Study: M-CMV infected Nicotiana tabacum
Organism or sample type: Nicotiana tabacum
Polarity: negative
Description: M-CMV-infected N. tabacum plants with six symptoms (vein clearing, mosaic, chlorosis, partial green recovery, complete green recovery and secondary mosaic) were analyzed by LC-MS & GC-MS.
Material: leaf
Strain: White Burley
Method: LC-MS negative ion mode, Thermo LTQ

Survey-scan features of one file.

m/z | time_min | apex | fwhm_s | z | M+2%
812.1 | 5.63 | 5.2e3 | 5 | - | -
655.1 | 5.63 | 3.7e3 | 3 | - | -
674.9 | 5.63 | 3.1e3 | 14 | - | -
683.1 | 5.63 | 3.1e3 | 5 | - | -
905.3 | 5.63 | 2.9e3 | 5 | - | -
904.0 | 5.63 | 2.9e3 | 2 | - | -
228.4 | 5.63 | 2.3e3 | 4 | - | -
577.6 | 5.63 | 1.9e3 | 5 | - | -
696.7 | 5.63 | 1.8e3 | 3 | - | -
263.4 | 5.64 | 6.4e3 | 3 | - | -
886.3 | 5.64 | 5.9e3 | 4 | - | -
636.1 | 5.64 | 5.6e3 | 4 | - | -
443.5 | 5.64 | 3.9e3 | 3 | - | -
628.7 | 5.64 | 3.7e3 | 5 | - | -
717.0 | 5.64 | 3.6e3 | 5 | - | -
313.4 | 5.64 | 3.5e3 | 3 | - | -
616.2 | 5.64 | 3.3e3 | 3 | - | -
489.5 | 5.64 | 3.3e3 | 3 | - | -
643.7 | 5.64 | 3.1e3 | 7 | - | -
750.7 | 5.64 | 3.0e3 | 16 | - | -
513.4 | 5.64 | 2.3e3 | 6 | - | -
783.7 | 5.64 | 2.3e3 | 4 | - | -
589.7 | 5.64 | 2.3e3 | 3 | - | -
951.6 | 5.64 | 2.1e3 | 6 | - | -
264.4 | 5.64 | 2.1e3 | 7 | - | -
408.2 | 5.64 | 1.8e3 | 2 | - | -
126.1 | 5.64 | 1.7e3 | 12 | - | -
235.3 | 5.64 | 1.0e3 | 3 | - | -
625.4 | 5.65 | 3.9e3 | 2 | - | -
152.1 | 5.65 | 3.5e3 | 5 | - | -
693.8 | 5.65 | 3.5e3 | 11 | - | -
657.4 | 5.65 | 3.2e3 | 6 | - | -
675.6 | 5.65 | 2.8e3 | 3 | - | -
777.8 | 5.65 | 2.5e3 | 3 | - | -
462.6 | 5.65 | 2.5e3 | 12 | - | -
387.3 | 5.65 | 2.0e3 | 5 | - | -
340.7 | 5.65 | 1.8e3 | 4 | - | -
480.7 | 5.65 | 1.4e3 | 8 | - | -
852.4 | 5.65 | 1.2e3 | 4 | - | -
420.8 | 5.66 | 5.0e3 | 4 | - | -
